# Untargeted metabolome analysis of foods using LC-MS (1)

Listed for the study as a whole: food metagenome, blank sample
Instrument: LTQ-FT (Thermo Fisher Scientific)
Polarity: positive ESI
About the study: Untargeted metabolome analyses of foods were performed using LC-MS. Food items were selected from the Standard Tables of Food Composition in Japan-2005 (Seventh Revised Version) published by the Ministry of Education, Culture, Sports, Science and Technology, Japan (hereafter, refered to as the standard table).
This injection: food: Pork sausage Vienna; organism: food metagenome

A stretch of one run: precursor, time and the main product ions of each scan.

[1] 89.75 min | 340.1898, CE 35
112.007 29
112.913 12
130.981 7
138.083 5
161.026 12
161.975 12
179.134 29
180.136 29
181.171 6
198.111 6
214.164 7
219.184 19
227.083 43
228.111 75
229.086 39
230.162 6
238.159 6
255.134 33
256.122 100
257.109 47
323.319 14
324.350 12

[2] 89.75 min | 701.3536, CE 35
362.299 100
478.195 19
479.303 9
664.472 10
665.375 15
682.355 81
683.409 45

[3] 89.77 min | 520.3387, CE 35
184.074 16
502.447 100

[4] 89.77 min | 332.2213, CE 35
135.085 15
141.934 4
145.070 3
177.146 14
187.133 2
210.137 24
211.055 6
225.191 9
227.105 11
229.020 26
231.204 12
240.169 7
241.061 78
242.936 4
247.125 4
258.094 3
259.158 53
261.286 4
297.080 4
302.233 100
314.278 9
315.203 6

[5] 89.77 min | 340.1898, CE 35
111.981 19
113.018 31
132.046 8
160.878 15
179.015 40
180.057 39
181.073 15
198.132 7
199.049 14
218.178 9
219.217 16
220.264 12
227.020 43
228.143 78
229.138 55
231.184 10
238.141 9
239.176 10
255.192 19
256.111 100
257.150 68
323.273 11

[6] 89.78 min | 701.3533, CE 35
362.329 100
460.358 5
461.027 2
478.209 18
479.313 7
664.458 12
665.480 9
682.446 73
683.474 55

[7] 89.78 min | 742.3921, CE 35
253.186 7
257.946 5
386.361 8
403.881 20
433.314 6
506.092 17
592.539 7
599.531 46
600.646 100
601.804 6
657.439 14
671.262 3
723.650 6
724.672 25

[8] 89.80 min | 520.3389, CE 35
184.091 12
502.392 100

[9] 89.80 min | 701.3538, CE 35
306.240 2
362.281 95
460.211 3
461.297 2
478.239 21
479.305 11
597.360 2
664.495 11
665.461 10
682.369 100
683.489 56

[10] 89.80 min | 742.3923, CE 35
261.235 4
385.410 6
413.478 10
418.335 16
455.958 35
512.218 12
516.406 7
548.285 6
559.657 11
563.363 9
600.494 100
601.631 45
606.024 9
617.727 4
629.426 44
657.362 4
696.079 24
724.140 21

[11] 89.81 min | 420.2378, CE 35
229.200 19
265.937 14
272.246 13
297.945 12
304.277 6
306.192 8
307.233 76
311.054 6
320.326 42
334.809 24
364.438 68
375.407 11
392.428 10
402.214 100
410.786 45
415.306 6

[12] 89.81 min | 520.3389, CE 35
184.074 11
185.068 4
185.976 2
337.291 4
502.456 3
503.551 42
504.381 100

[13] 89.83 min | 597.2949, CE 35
200.947 16
227.133 26
228.147 4
261.919 3
286.151 94
287.250 15
312.174 100
313.271 21
364.234 3
390.298 4
399.193 4
409.196 3
427.204 11
428.232 4
444.387 4
449.368 5
470.293 4
484.199 16
485.419 6
494.146 6
512.240 86
513.281 31

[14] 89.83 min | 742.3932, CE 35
265.873 24
322.328 5
437.655 18
443.061 22
443.996 9
459.311 9
600.459 100
601.592 73
603.462 11
610.418 9
611.621 15
657.172 8
678.461 29
682.375 11
698.613 31
700.155 17
706.482 19
710.834 5
724.300 33
725.051 28

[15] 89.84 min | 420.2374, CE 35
138.978 20
173.029 11
229.108 16
239.037 16
269.148 16
282.008 11
320.372 22
326.331 18
334.898 42
350.419 7
355.189 19
369.827 12
371.206 23
388.441 8
389.342 14
393.282 49
401.378 100
402.309 52
405.299 30
411.298 44

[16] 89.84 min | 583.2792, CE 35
166.064 6
272.268 3
286.243 3
297.200 3
298.168 7
312.267 4
484.190 3
498.194 84
510.822 2
512.281 100
565.309 4
568.286 2

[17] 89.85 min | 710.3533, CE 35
597.321 100

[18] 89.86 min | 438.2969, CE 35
266.360 4
284.412 28
395.211 3
420.358 100

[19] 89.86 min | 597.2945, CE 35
197.023 4
201.043 8
227.076 22
228.213 4
286.255 72
287.278 18
312.238 100
313.226 20
338.210 2
367.745 2
385.466 3
390.654 2
399.182 4
409.450 2
427.200 10
444.306 3
449.190 4
484.341 15
485.354 4
512.291 76
513.390 27
526.500 3

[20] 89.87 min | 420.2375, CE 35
201.098 3
222.159 10
266.159 81
284.293 7
299.248 15
307.102 5
325.651 10
345.203 12
356.302 6
358.398 12
360.316 12
379.017 10
384.327 4
391.057 24
393.065 2
402.272 100

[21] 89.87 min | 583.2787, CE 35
165.951 5
272.208 6
286.301 2
298.222 5
312.257 4
498.284 75
512.276 100
564.537 3
565.481 3
568.358 2

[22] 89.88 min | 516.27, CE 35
176.936 65
225.008 11
287.909 22
357.232 21
359.405 26
360.342 18
364.261 39
386.875 17
387.477 15
402.073 14
412.973 65
432.307 11
457.372 23
463.343 19
471.411 19
473.119 100
473.837 13
474.850 42
487.378 72
488.683 24
498.532 66
502.307 18

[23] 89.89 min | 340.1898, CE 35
112.011 28
130.991 10
135.032 3
138.022 6
160.918 21
164.175 2
175.126 3
179.003 52
187.083 5
197.024 13
199.120 4
207.094 3
211.211 2
213.101 7
218.137 22
225.012 4
227.058 99
229.100 4
237.082 10
255.081 100
257.184 2

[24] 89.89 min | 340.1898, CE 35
111.990 35
113.039 11
131.010 13
161.038 13
162.049 14
179.034 59
180.126 35
197.034 12
198.131 12
199.992 10
213.150 11
214.108 12
218.144 25
219.197 23
227.060 96
228.126 93
229.193 10
230.166 13
237.076 10
255.104 92
256.108 100
323.239 10

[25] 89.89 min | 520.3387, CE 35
184.081 15
502.427 100
503.460 21

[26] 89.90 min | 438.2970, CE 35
284.323 29
395.221 4
420.359 100

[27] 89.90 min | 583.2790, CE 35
165.998 4
227.159 3
272.191 2
298.270 5
312.227 6
402.149 3
498.252 83
511.651 12
512.346 100
565.385 4
568.209 2

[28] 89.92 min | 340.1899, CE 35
112.025 32
131.060 5
135.098 2
138.052 4
161.065 15
169.161 2
175.000 4
178.157 3
179.149 38
185.072 3
187.041 4
197.095 6
199.034 4
206.987 2
213.087 8
218.133 20
225.113 4
227.089 100
229.179 5
237.169 9
255.178 96
257.170 5

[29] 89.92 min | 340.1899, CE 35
112.036 37
113.024 10
138.025 8
160.964 25
161.991 12
179.023 54
180.118 35
187.200 8
188.130 7
197.074 10
198.058 7
213.169 8
214.067 13
218.080 18
219.256 16
227.063 100
228.148 85
237.057 7
238.053 9
255.093 74
256.117 75
323.344 17

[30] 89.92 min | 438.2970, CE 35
266.331 4
395.158 4
420.286 100

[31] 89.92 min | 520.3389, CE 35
183.992 19
502.466 100
503.420 42

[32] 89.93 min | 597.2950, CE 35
201.085 13
227.034 19
228.046 3
262.159 4
286.178 72
287.255 14
312.221 90
313.232 17
338.308 6
364.261 3
390.336 3
399.128 3
427.242 11
428.345 4
444.337 2
449.478 3
470.271 2
484.256 15
485.325 3
494.447 5
512.274 100
513.291 27

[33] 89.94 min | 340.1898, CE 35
111.884 26
130.844 6
135.087 2
137.932 5
148.936 2
160.895 19
169.121 2
172.930 2
178.008 7
179.140 37
187.154 6
192.156 2
197.200 5
213.105 3
218.176 21
225.096 8
227.106 100
229.129 6
237.113 9
239.174 3
255.094 98
257.136 2

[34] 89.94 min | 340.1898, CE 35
111.941 39
112.978 7
131.004 6
134.853 6
161.075 20
162.097 14
179.070 50
180.113 26
197.066 9
198.103 8
212.919 9
214.192 6
218.185 20
225.178 5
227.040 100
228.150 62
229.176 6
237.129 7
238.193 9
255.154 79
256.207 72
323.309 8

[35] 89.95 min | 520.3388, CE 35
184.026 19
502.435 100
503.464 38

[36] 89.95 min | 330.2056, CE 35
135.073 42
140.004 5
145.068 3
146.986 3
154.017 6
174.897 3
177.000 4
189.930 2
201.014 5
208.126 55
211.162 11
224.996 3
226.938 6
229.141 22
231.209 4
241.264 50
259.232 36
282.093 3
298.241 5
300.247 100
311.383 3
312.312 7

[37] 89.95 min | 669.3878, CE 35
254.964 2
330.284 17
340.320 100
650.630 4
651.491 3

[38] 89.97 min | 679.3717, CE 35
340.239 100

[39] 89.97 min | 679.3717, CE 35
340.236 100
341.273 47

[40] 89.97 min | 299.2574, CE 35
110.959 3
125.026 3
138.954 2
153.053 3
157.021 5
165.016 3
169.090 4
171.045 5
179.104 4
183.067 6
185.096 5
193.114 2
197.094 9
199.032 4
207.225 2
211.117 8
221.210 3
225.187 9
239.110 2
263.241 100
281.128 62
286.130 7

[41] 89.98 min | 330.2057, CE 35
130.894 2
135.003 50
145.006 7
154.151 2
159.056 5
161.051 4
163.090 2
175.076 8
177.179 6
183.041 3
201.143 4
208.225 47
210.915 10
214.922 2
229.175 8
241.260 33
243.082 5
259.200 32
298.092 5
300.222 100
311.347 3
312.180 9

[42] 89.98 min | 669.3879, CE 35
330.236 25
340.255 100
651.311 4

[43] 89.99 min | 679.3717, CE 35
340.296 100

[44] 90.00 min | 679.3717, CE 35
340.227 100
341.324 42
661.686 4

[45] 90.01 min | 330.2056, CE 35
134.960 36
139.886 3
154.098 5
163.168 2
168.119 6
173.161 3
175.111 2
177.114 4
184.974 3
200.949 2
208.180 52
211.075 10
227.948 2
229.130 23
231.092 3
241.130 40
259.278 14
269.878 3
300.227 100
312.261 6

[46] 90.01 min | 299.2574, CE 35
138.969 2
152.862 4
168.932 3
171.128 3
183.147 7
185.008 8
193.240 3
197.082 6
199.101 3
211.167 6
225.089 7
245.266 16
263.230 100
281.161 49
286.306 4

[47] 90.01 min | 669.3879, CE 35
330.314 23
340.308 100
651.170 3

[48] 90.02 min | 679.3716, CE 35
340.253 100

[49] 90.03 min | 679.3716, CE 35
340.256 100
341.320 45

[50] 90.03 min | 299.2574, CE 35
124.938 4
139.056 5
153.071 4
157.012 3
165.116 3
167.088 3
169.062 3
171.062 5
179.038 3
183.061 6
185.077 7
193.163 4
197.087 9
199.104 5
207.171 3
211.114 8
221.160 2
225.168 7
245.163 17
263.263 100
281.112 60
286.305 4

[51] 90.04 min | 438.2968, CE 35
266.316 3
284.319 21
285.319 26
396.142 4
420.298 67
421.358 100

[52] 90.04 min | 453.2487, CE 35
340.374 100

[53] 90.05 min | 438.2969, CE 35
420.348 100
421.318 42

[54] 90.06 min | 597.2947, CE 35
201.046 6
227.122 14
253.170 3
260.295 3
286.262 37
312.251 43
338.315 7
364.235 4
390.332 3
399.216 4
409.161 3
427.247 10
444.308 2
449.367 2
470.265 2
484.340 13
494.344 3
512.249 100
582.482 4

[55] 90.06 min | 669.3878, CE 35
223.085 5
312.199 16
330.270 18
331.367 20
340.323 100
341.327 78
373.036 5
472.509 4
523.528 4
533.636 3
557.255 23
610.463 7
621.268 6
624.094 5
626.449 5
632.704 4
633.809 5
635.300 7
638.361 3
651.544 11
652.580 7
653.205 3

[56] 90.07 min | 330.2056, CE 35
134.965 75
136.066 22
144.984 7
154.100 7
159.094 6
161.122 6
177.026 7
183.196 6
208.131 58
209.200 34
211.201 14
212.189 6
229.125 14
230.215 9
241.071 40
242.162 31
259.089 29
260.090 18
300.224 100
301.327 66
312.227 9
313.242 11

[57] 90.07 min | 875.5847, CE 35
266.324 3
420.364 15
438.360 100
518.351 3
576.378 4
699.474 3
843.200 2
856.681 3

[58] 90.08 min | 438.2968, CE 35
420.350 100
421.314 43

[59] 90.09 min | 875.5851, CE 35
266.086 3
284.181 5
420.318 11
437.731 9
438.364 100
576.469 5
660.760 3
856.832 3

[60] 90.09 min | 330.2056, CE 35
135.067 59
136.016 18
140.102 5
145.014 5
154.040 10
159.050 5
160.047 5
161.109 6
175.069 7
177.156 10
208.151 44
209.237 27
211.064 10
212.078 5
230.018 11
241.173 40
242.187 27
243.217 5
259.141 24
260.102 21
300.232 100
301.240 70
